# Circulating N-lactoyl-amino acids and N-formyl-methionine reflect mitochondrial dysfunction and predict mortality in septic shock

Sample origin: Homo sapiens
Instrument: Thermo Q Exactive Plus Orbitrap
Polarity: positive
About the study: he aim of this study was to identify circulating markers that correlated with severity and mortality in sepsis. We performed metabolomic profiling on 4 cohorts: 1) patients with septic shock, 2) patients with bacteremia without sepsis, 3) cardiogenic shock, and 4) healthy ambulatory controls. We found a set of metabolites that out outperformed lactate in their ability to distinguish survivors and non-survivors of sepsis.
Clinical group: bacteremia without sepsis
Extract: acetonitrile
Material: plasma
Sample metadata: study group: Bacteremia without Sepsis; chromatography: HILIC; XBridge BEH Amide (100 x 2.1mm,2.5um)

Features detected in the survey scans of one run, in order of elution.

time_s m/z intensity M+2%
244 228.076 6.9e4 -
244 81.053 4.0e4 -
244 360.131 3.7e4 -
244 581.076 3.7e4 -
246 144.081 1.0e6 -
246 126.012 9.7e5 -
246 91.054 7.5e5 -
246 260.047 5.6e5 -
246 170.060 3.0e5 -
246 297.005 2.7e5 -
246 166.157 2.7e5 -
246 317.103 2.5e5 -
246 291.031 2.0e5 -
246 156.102 1.1e5 -
246 183.069 9.7e4 -
246 120.044 8.8e4 -
246 235.071 8.3e4 -
246 128.107 8.0e4 -
246 761.586 7.7e4 -
246 221.092 7.4e4 -
246 113.071 6.4e4 -
246 147.113 6.4e4 -
246 104.107 4.1e4 -
246 457.161 4.1e4 -
247 167.084 1.0e6 -
247 94.065 9.7e5 -
247 77.038 3.0e5 -
247 432.186 2.9e5 -
247 436.122 2.6e5 -
247 364.225 2.3e5 -
247 282.027 2.0e5 -
247 102.046 1.7e5 -
247 303.170 1.4e5 -
247 453.151 1.4e5 -
247 121.065 1.3e5 -
247 359.112 1.2e5 -
247 164.925 1.2e5 -
247 287.160 1.2e5 -
247 580.238 1.1e5 -
247 448.077 9.4e4 -
247 760.584 8.8e4 -
247 143.082 8.7e4 -
247 288.087 7.3e4 -
247 375.098 6.2e4 -
247 239.064 5.6e4 -
247 244.050 5.3e4 -
248 175.079 1.0e6 -
248 136.076 9.7e5 -
248 190.086 8.2e5 -
248 114.091 5.0e5 -
248 121.078 4.2e5 -
248 158.118 4.2e5 -
248 666.390 4.0e5 -
248 77.038 3.6e5 -
248 353.170 3.5e5 -
248 207.113 3.2e5 -
248 144.102 2.8e5 -
248 397.111 2.7e5 -
248 464.191 2.5e5 -
248 163.086 2.5e5 -
248 74.024 2.0e5 -
248 337.142 1.9e5 -
248 437.141 1.9e5 -
248 342.212 1.9e5 -
248 148.076 1.8e5 -
248 477.213 1.7e5 -
248 174.055 1.7e5 -
248 115.075 1.3e5 -
248 409.067 1.3e5 -
248 79.054 1.2e5 -
248 758.568 1.2e5 -
248 479.128 1.2e5 -
248 431.183 1.1e5 -
248 198.062 1.1e5 -
248 176.139 1.1e5 -
248 226.024 9.8e4 -
248 105.070 9.1e4 -
248 104.062 9.0e4 -
248 116.082 8.3e4 -
248 150.055 8.2e4 -
248 128.933 8.2e4 -
248 308.173 8.1e4 -
248 170.092 7.5e4 -
248 314.148 7.5e4 -
248 323.053 7.2e4 -
248 284.023 7.1e4 -
248 786.599 6.7e4 -
248 494.080 6.6e4 -
248 117.066 6.4e4 -
248 101.035 6.2e4 -
248 312.156 6.2e4 -
248 459.123 6.1e4 -
248 133.097 5.8e4 -
248 375.084 5.4e4 -
248 71.061 5.3e4 -
249 253.056 9.0e5 -
249 188.092 8.7e5 -
249 247.048 8.2e5 -
249 210.074 5.6e5 -
249 478.207 3.8e5 -
249 85.028 3.6e5 -
249 275.124 2.9e5 -
249 319.069 2.7e5 -
249 234.167 2.7e5 -
249 188.176 2.5e5 -
249 86.060 2.4e5 -
249 160.096 2.2e5 -
249 142.086 2.1e5 -
249 236.171 1.7e5 -
249 430.161 1.6e5 -
249 440.117 1.5e5 -
249 297.105 1.5e5 -
249 130.050 1.4e5 -
249 173.081 1.2e5 -
249 342.121 1.1e5 -
249 228.027 9.8e4 -
249 130.159 8.6e4 -
249 199.180 6.9e4 -
249 501.198 6.9e4 -
249 156.077 6.9e4 -
249 130.097 6.5e4 -
249 623.182 5.6e4 -
249 371.124 5.2e4 -
249 228.232 5.2e4 -
249 418.143 4.7e4 -
249 112.087 3.9e4 -
250 591.317 1.1e6 10
250 296.149 6.2e5 -
250 495.241 5.8e5 -
250 154.061 2.4e5 -
250 511.215 2.2e5 -
250 359.124 2.1e5 -
250 539.267 1.8e5 -
250 257.155 1.6e5 -
250 138.013 1.4e5 -
250 333.078 1.4e5 -
250 214.144 1.3e5 -
250 646.416 1.3e5 -
250 203.053 1.2e5 -
250 339.166 1.1e5 -
250 204.042 1.0e5 -
250 151.025 9.4e4 -
250 455.070 5.7e4 -
250 117.102 3.3e4 -
251 467.189 3.3e5 -
251 154.050 2.1e5 -
251 474.291 1.8e5 -
251 268.009 1.7e5 -
251 416.191 1.4e5 -
251 189.159 1.4e5 -
251 135.003 1.3e5 -
251 82.945 1.2e5 -
251 473.259 9.8e4 -
251 664.368 9.8e4 -
251 256.097 9.1e4 -
251 421.147 7.0e4 -
251 311.014 6.7e4 -
251 168.077 6.4e4 -
251 325.967 6.1e4 -
251 304.212 5.1e4 -
253 451.215 1.1e6 -
253 246.108 5.8e5 -
253 429.233 2.7e5 -
253 226.082 2.5e5 -
253 153.066 1.4e5 -
253 326.146 1.2e5 -
253 203.139 9.9e4 -
253 487.286 9.1e4 -
253 123.085 5.3e4 -
253 589.301 5.1e4 -
253 103.037 4.8e4 -
254 423.163 8.1e5 -
254 322.137 6.0e5 -
254 430.264 3.8e5 -
254 443.260 2.2e5 -
254 223.021 2.1e5 -
254 182.093 1.9e5 -
254 428.230 9.5e4 -
254 89.071 7.9e4 -
254 89.058 7.7e4 -
254 380.256 5.2e4 -
255 379.136 1.1e6 -
255 176.066 1.1e6 -
255 399.234 5.6e5 -
255 386.238 5.6e5 -
255 115.087 4.7e5 -
255 190.107 4.0e5 -
255 80.948 3.4e5 -
255 173.129 3.3e5 -
255 234.024 1.6e5 -
255 89.060 1.6e5 -
255 182.056 1.6e5 -
255 384.203 1.4e5 -
255 183.074 1.2e5 -
255 438.270 9.1e4 -
255 408.179 8.7e4 -
255 153.090 6.9e4 -
255 170.081 6.0e4 -
255 655.298 5.1e4 -
255 495.147 4.6e4 -
